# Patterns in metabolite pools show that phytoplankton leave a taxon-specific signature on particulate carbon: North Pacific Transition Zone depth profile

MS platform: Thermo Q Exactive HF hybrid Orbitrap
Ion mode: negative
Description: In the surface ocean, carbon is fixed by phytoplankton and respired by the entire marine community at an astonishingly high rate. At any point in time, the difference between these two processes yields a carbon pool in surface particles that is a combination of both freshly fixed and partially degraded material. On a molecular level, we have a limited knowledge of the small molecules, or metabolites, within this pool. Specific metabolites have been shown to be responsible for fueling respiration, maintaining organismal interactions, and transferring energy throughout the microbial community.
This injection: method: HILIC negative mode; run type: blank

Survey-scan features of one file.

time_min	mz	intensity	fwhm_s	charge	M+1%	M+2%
16.74	68.013	2.7e5	22	-	-	-
16.74	352.824	1.4e5	15	-	-	-
16.75	78.918	1.6e5	25	-	-	-
16.77	294.849	2.1e5	33	-	-	-
16.77	165.040	1.9e5	23	-	-	-
16.77	117.928	1.8e5	25	-	-	-
16.77	103.998	8.6e4	4	-	-	-
16.78	260.874	1.9e5	45	-	-	-
16.80	143.071	9.8e4	13	-	-	-
16.81	149.008	2.8e5	53	-	-	-
16.81	227.543	2.2e5	28	-	-	-
16.83	194.868	1.5e5	22	-	-	-
16.85	157.015	1.3e5	16	-	-	-
16.86	61.009	2.3e5	40	-	-	-
16.86	97.958	1.2e5	12	-	-	-
16.89	98.966	4.4e5	10	-	-	-
16.91	254.857	2.2e5	46	-	-	-
16.94	163.062	3.1e5	14	-	-	-
16.94	171.067	2.9e5	7	-	-	-
16.94	192.910	2.5e5	41	-	-	-
16.94	123.055	2.4e5	11	-	-	-
16.94	107.043	1.7e5	7	-	-	-
16.94	116.024	1.5e5	7	-	-	-
16.94	186.078	1.5e5	8	-	-	-
16.94	194.906	1.4e5	11	-	-	-
16.95	60.977	1.4e5	8	-	-	-
16.97	158.934	3.8e5	50	-	-	-
16.97	86.024	1.8e5	11	-	-	-
16.97	138.066	1.2e5	8	-	-	-
16.99	131.036	3.8e5	7	-	-	-
16.99	105.045	3.6e5	7	-	-	-
16.99	120.056	3.4e5	9	-	-	-
16.99	130.040	3.3e5	7	-	-	-
16.99	157.051	3.1e5	5	-	-	-
16.99	118.040	2.7e5	7	-	-	-
16.99	122.035	2.7e5	7	-	-	-
16.99	121.051	2.4e5	8	-	-	-
16.99	159.067	2.3e5	7	-	-	-
16.99	133.051	2.2e5	7	-	-	-
16.99	60.980	2.0e5	10	-	-	-
16.99	95.024	1.3e5	4	-	-	-
16.99	189.078	1.2e5	8	-	-	-
17.00	91.029	4.7e5	9	-	-	-
17.00	92.024	3.2e5	9	-	-	-
17.00	134.035	3.0e5	12	-	-	-
17.00	81.045	1.7e5	15	-	-	-
17.00	226.054	8.7e4	10	-	-	-
17.03	139.006	1.8e5	45	-	-	-
17.03	82.040	1.1e5	12	-	-	-
17.05	61.998	2.4e5	5	-	-	-
17.08	124.051	1.9e5	12	-	-	-
17.08	240.871	1.2e5	21	-	-	-
17.09	152.917	3.7e5	56	-	-	-
17.11	95.024	9.1e4	5	-	-	-
17.13	125.899	3.4e5	44	-	-	-
17.14	60.974	2.4e5	7	-	-	-
17.16	224.906	2.4e5	7	-	-	-
17.16	258.882	2.0e5	21	-	-	-
17.16	203.869	1.1e5	13	-	-	-
17.17	194.868	1.8e5	14	-	-	-
17.20	61.998	2.3e5	6	-	-	-
17.22	157.015	1.3e5	21	-	-	-
17.22	127.896	1.3e5	10	-	-	-
17.22	348.870	1.3e5	11	-	-	-
17.27	61.027	2.6e5	12	-	-	-
17.28	144.975	1.5e5	22	-	-	-
17.30	227.541	2.4e5	30	-	-	-
17.30	184.938	1.9e5	20	-	-	-
17.30	346.873	1.4e5	20	-	-	-
17.30	196.936	9.1e4	4	-	-	-
17.31	60.978	1.5e5	9	-	-	-
17.33	116.934	4.7e5	68	-	-	-
17.33	60.957	3.7e5	75	-	-	-
17.33	133.051	1.3e5	7	-	-	-
17.34	60.980	2.5e5	17	-	-	-
17.34	117.018	1.2e5	24	-	-	-
17.37	65.997	2.0e5	7	-	-	-
17.39	196.867	2.1e5	12	-	-	-
17.41	171.138	1.5e5	70	-	-	-
17.42	82.029	3.4e5	10	-	-	-
17.42	111.055	2.4e5	10	-	-	-
17.42	111.019	1.3e5	15	-	-	-
17.44	61.003	2.9e5	19	-	-	-
17.44	167.057	1.5e5	12	-	-	-
17.44	137.035	8.4e4	9	-	-	-
17.46	74.024	1.8e5	11	-	-	-
17.46	88.003	1.3e5	11	-	-	-
17.47	92.024	3.8e5	10	-	-	-
17.47	117.928	2.8e5	14	-	-	-
17.47	110.035	2.7e5	10	-	-	-
17.47	108.019	2.5e5	14	-	-	-
17.47	138.066	1.4e5	11	-	-	-
17.47	99.019	1.4e5	12	-	-	-
17.47	125.035	1.3e5	12	-	-	-
17.47	213.073	1.1e5	24	-	-	-
17.52	99.925	2.1e5	17	-	-	-
17.52	121.040	1.4e5	13	-	-	-
17.52	96.008	1.3e5	10	-	-	-
17.53	120.056	3.8e5	4	-	-	-
17.53	148.051	3.5e5	4	-	-	-
